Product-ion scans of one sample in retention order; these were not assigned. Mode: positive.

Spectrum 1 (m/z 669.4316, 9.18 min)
[87.046,0.08]
[646.424,0.07]
[646.928,0.07]
[669.430,1.00]

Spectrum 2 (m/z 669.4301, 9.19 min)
[87.045,0.15]
[203.128,0.05]
[261.167,0.04]
[646.432,0.04]
[646.935,0.03]
[669.430,1.00]

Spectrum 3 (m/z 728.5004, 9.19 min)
[117.089,0.04]
[175.132,0.05]
[389.254,0.04]
[725.501,0.22]
[725.831,0.13]
[726.165,0.19]
[726.490,0.09]
[726.833,0.03]
[728.498,1.00]

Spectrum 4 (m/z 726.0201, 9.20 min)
[117.090,1.00]
[157.103,0.66]
[175.130,0.57]
[388.853,0.48]
[409.272,0.60]
[447.288,0.80]

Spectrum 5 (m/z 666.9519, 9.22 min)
[87.046,1.00]
[261.169,0.29]
[663.466,0.29]
[664.456,0.27]

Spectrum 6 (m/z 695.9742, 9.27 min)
[87.045,1.00]
[226.952,0.24]
[675.443,0.24]

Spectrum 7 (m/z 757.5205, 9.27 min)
[81.034,0.03]
[117.092,0.09]
[158.960,0.03]
[233.176,0.04]
[447.293,0.03]
[757.520,1.00]

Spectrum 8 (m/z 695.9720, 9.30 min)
[87.046,1.00]
[117.092,0.20]
[675.424,0.17]
[675.463,0.23]
[675.953,0.18]

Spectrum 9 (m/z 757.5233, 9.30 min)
[117.092,0.06]
[175.133,0.07]
[186.126,0.03]
[447.299,0.02]
[757.521,1.00]

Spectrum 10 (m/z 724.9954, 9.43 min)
[87.046,1.00]
[704.975,0.21]

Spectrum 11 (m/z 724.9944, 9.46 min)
[87.046,1.00]
[175.135,0.21]
[200.124,0.18]
[203.125,0.18]
[544.745,0.20]
[704.466,0.24]
[704.968,0.17]

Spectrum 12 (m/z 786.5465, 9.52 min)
[117.091,0.10]
[175.133,0.04]
[186.123,0.06]
[215.141,0.04]
[233.174,0.05]
[255.161,0.03]
[291.219,0.04]
[505.331,0.03]
[621.416,0.04]
[783.534,0.03]
[786.540,1.00]

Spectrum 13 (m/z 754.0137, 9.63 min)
[87.046,1.00]
[145.088,0.21]
[203.130,0.40]
[733.492,0.16]
[733.993,0.15]

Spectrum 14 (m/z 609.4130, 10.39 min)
[90.978,0.09]
[117.090,0.10]
[175.131,0.07]
[447.292,0.07]
[505.338,0.12]
[588.395,0.07]
[609.415,1.00]

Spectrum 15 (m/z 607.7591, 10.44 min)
[117.091,0.44]
[175.132,0.51]
[255.156,0.69]
[389.255,0.55]
[409.767,0.41]
[438.287,0.47]
[447.294,0.67]
[505.340,0.61]
[604.405,0.41]
[605.408,1.00]

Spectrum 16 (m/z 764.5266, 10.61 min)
[117.092,0.10]
[215.146,0.09]
[351.228,0.09]
[389.252,0.07]
[409.273,0.16]
[447.292,0.07]
[467.311,0.14]
[496.331,0.12]
[496.835,0.08]
[554.371,0.07]
[563.372,0.07]
[621.420,0.08]
[737.505,0.07]
[764.529,1.00]

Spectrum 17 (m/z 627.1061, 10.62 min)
[90.979,0.28]
[117.091,0.35]
[158.965,0.44]
[216.926,1.00]
[218.922,0.21]
[226.950,0.64]
[313.198,0.30]
[389.253,0.25]
[409.266,0.21]
[438.288,0.25]
[505.337,0.22]
[554.365,0.25]
[624.033,0.63]

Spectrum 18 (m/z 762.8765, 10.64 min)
[117.089,0.82]
[157.123,0.66]
[380.250,0.67]
[380.745,0.62]
[409.262,0.82]
[438.290,1.00]
[447.300,0.62]
[467.313,1.00]
[496.835,0.63]
[505.331,0.63]
[563.373,0.66]
[583.393,0.63]
[679.466,0.74]
[737.497,0.87]

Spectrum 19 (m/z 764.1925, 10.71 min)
[117.091,0.11]
[226.951,0.19]
[380.242,0.11]
[409.269,0.12]
[438.288,0.11]
[447.293,0.15]
[467.307,0.15]
[496.332,0.17]
[496.829,0.13]
[525.349,0.11]
[554.376,0.11]
[554.877,0.11]
[563.380,0.12]
[764.192,1.00]

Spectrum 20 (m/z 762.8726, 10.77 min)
[117.089,0.46]
[157.103,0.41]
[216.923,0.65]
[226.950,0.65]
[389.247,0.37]
[409.269,0.54]
[438.285,0.46]
[447.294,0.51]
[467.311,1.00]
[505.348,0.41]
[554.379,0.45]
[563.376,0.73]
[583.392,0.39]
[621.413,0.43]

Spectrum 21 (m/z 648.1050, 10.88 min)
[90.979,0.07]
[117.090,0.07]
[158.962,0.16]
[226.951,0.16]
[380.245,0.12]
[409.272,0.05]
[429.291,0.06]
[447.299,0.11]
[467.313,0.07]
[496.344,0.05]
[505.329,0.07]
[621.430,0.05]
[646.423,0.18]
[648.108,1.00]

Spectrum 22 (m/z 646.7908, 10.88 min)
[90.976,0.43]
[117.091,0.43]
[216.921,0.46]
[226.949,1.00]
[389.253,0.58]
[409.768,0.39]
[438.294,0.64]
[447.294,0.56]
[505.334,0.68]
[563.375,0.42]

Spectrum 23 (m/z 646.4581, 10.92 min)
[90.978,0.45]
[117.090,1.00]
[158.964,0.76]
[175.134,0.56]
[226.952,0.45]
[380.245,0.77]
[389.252,0.53]
[409.263,0.46]
[438.291,0.57]
[447.293,0.88]
[467.820,0.68]
[505.334,0.85]
[563.370,0.42]
[621.427,0.58]

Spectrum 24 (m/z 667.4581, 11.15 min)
[90.978,0.09]
[158.963,0.27]
[162.998,0.07]
[226.952,0.38]
[313.201,0.05]
[389.249,0.05]
[447.291,0.07]
[525.355,0.06]
[648.433,0.07]
[667.455,1.00]

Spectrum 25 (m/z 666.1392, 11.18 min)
[87.047,0.14]
[90.978,0.17]
[117.091,0.16]
[157.125,0.11]
[158.965,0.61]
[226.951,1.00]
[233.175,0.12]
[342.224,0.12]
[351.225,0.13]
[389.247,0.20]
[563.381,0.15]
[621.415,0.23]
[648.137,0.13]
[663.428,0.27]

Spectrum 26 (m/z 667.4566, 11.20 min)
[87.046,0.06]
[90.979,0.04]
[117.090,0.03]
[158.964,0.13]
[226.951,0.20]
[380.248,0.04]
[389.253,0.08]
[409.267,0.05]
[438.796,0.03]
[447.294,0.06]
[467.316,0.04]
[505.332,0.04]
[621.417,0.07]
[667.455,1.00]

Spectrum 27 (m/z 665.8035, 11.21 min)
[81.032,0.16]
[90.979,0.23]
[117.091,0.20]
[158.966,0.51]
[226.953,1.00]
[351.226,0.16]
[351.736,0.15]
[389.250,0.38]
[409.265,0.20]
[438.288,0.17]
[447.298,0.36]
[496.332,0.21]
[505.340,0.26]
[663.432,0.24]

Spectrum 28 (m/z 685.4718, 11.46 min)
[87.046,0.26]
[117.091,0.40]
[158.962,0.33]
[186.123,0.29]
[226.951,1.00]
[233.176,0.30]
[243.939,0.24]
[389.249,0.25]
[447.287,0.24]
[667.453,0.33]
[667.789,0.22]
[670.782,0.33]
[680.460,0.33]
[683.430,0.25]

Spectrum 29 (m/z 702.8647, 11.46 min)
[90.976,0.07]
[158.965,0.31]
[162.997,0.05]
[226.951,1.00]
[227.953,0.07]
[294.942,0.10]
[362.927,0.12]
[430.917,0.07]
[699.457,0.07]

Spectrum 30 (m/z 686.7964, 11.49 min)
[87.047,0.06]
[117.091,0.09]
[157.121,0.05]
[226.954,0.06]
[243.943,0.04]
[447.292,0.04]
[467.307,0.04]
[467.803,0.04]
[667.458,0.06]
[667.795,0.04]
[668.127,0.06]
[679.460,0.06]
[684.452,0.04]
[686.800,1.00]

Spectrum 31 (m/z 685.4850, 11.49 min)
[87.046,1.00]
[89.062,0.42]
[117.093,0.47]
[157.123,0.45]
[158.962,0.46]
[175.139,0.43]
[186.124,0.51]
[226.951,0.65]
[380.243,0.40]
[409.266,0.68]
[467.306,0.75]
[621.426,0.46]
[670.787,0.43]
[679.461,0.42]

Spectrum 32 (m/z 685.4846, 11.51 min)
[87.045,0.58]
[158.966,0.53]
[226.950,1.00]
[380.245,0.33]
[389.247,0.55]
[409.265,0.41]
[417.251,0.32]
[429.289,0.33]
[447.300,0.51]
[467.324,0.29]
[525.350,0.34]
[621.417,0.48]
[667.455,0.35]
[679.459,0.32]

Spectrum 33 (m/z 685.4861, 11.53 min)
[87.045,0.82]
[117.093,0.79]
[158.963,1.00]
[175.132,0.81]
[226.953,0.87]
[380.243,0.56]
[389.252,0.58]
[409.268,0.85]
[447.292,0.73]
[505.332,1.00]
[525.351,0.61]
[563.376,0.67]
[621.425,0.62]
[679.465,0.63]

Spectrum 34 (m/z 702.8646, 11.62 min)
[90.980,0.05]
[158.965,0.31]
[162.997,0.03]
[226.952,1.00]
[227.957,0.06]
[294.935,0.04]
[298.970,0.04]
[362.925,0.09]
[430.915,0.07]
[699.974,0.05]
[700.476,0.04]

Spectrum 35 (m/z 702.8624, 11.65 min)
[90.977,0.10]
[158.965,0.32]
[162.997,0.04]
[226.951,1.00]
[227.958,0.08]
[294.942,0.10]
[298.978,0.05]
[362.923,0.15]
[430.915,0.04]
[669.429,0.04]
[699.453,0.06]
[699.960,0.05]

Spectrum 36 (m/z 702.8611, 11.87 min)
[87.046,0.12]
[117.092,0.07]
[158.964,0.27]
[163.000,0.04]
[226.952,1.00]
[294.943,0.07]
[362.930,0.09]
[409.267,0.05]
[430.914,0.07]
[467.820,0.05]
[505.334,0.05]
[554.383,0.06]
[621.419,0.04]
[699.451,0.07]

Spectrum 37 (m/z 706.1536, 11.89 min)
[87.045,0.06]
[90.978,0.05]
[158.964,0.19]
[163.001,0.05]
[226.952,0.81]
[298.972,0.07]
[362.926,0.09]
[380.251,0.05]
[389.255,0.05]
[467.315,0.06]
[621.421,0.05]
[679.461,0.05]
[687.142,0.07]
[706.149,1.00]

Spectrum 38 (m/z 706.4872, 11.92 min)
[87.045,0.07]
[90.978,0.05]
[99.083,0.06]
[158.965,0.13]
[226.951,0.37]
[298.974,0.06]
[409.268,0.06]
[438.287,0.08]
[447.298,0.06]
[505.336,0.05]
[679.454,0.06]
[704.469,0.06]
[704.980,0.05]
[706.486,1.00]

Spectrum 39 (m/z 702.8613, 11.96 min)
[87.046,0.09]
[90.978,0.11]
[158.964,0.35]
[186.124,0.08]
[226.951,1.00]
[294.937,0.08]
[362.929,0.12]
[380.244,0.07]
[409.268,0.12]
[438.282,0.09]
[447.291,0.10]
[467.313,0.08]
[699.449,0.08]
[699.960,0.10]

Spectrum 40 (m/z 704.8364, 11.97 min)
[90.977,0.08]
[158.964,0.30]
[226.951,1.00]
[294.937,0.09]
[362.924,0.19]
[389.250,0.08]
[409.268,0.12]
[438.288,0.07]
[447.293,0.10]
[467.307,0.09]
[496.328,0.08]
[505.336,0.08]
[554.866,0.07]
[621.418,0.08]

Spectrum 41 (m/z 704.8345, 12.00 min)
[90.977,0.07]
[117.092,0.08]
[158.964,0.26]
[186.127,0.07]
[226.952,1.00]
[294.939,0.09]
[362.926,0.09]
[380.251,0.07]
[438.289,0.13]
[447.293,0.12]
[467.309,0.07]
[496.331,0.08]
[505.337,0.07]
[679.459,0.14]

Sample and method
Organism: Mus musculus
MS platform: maXis
Preparation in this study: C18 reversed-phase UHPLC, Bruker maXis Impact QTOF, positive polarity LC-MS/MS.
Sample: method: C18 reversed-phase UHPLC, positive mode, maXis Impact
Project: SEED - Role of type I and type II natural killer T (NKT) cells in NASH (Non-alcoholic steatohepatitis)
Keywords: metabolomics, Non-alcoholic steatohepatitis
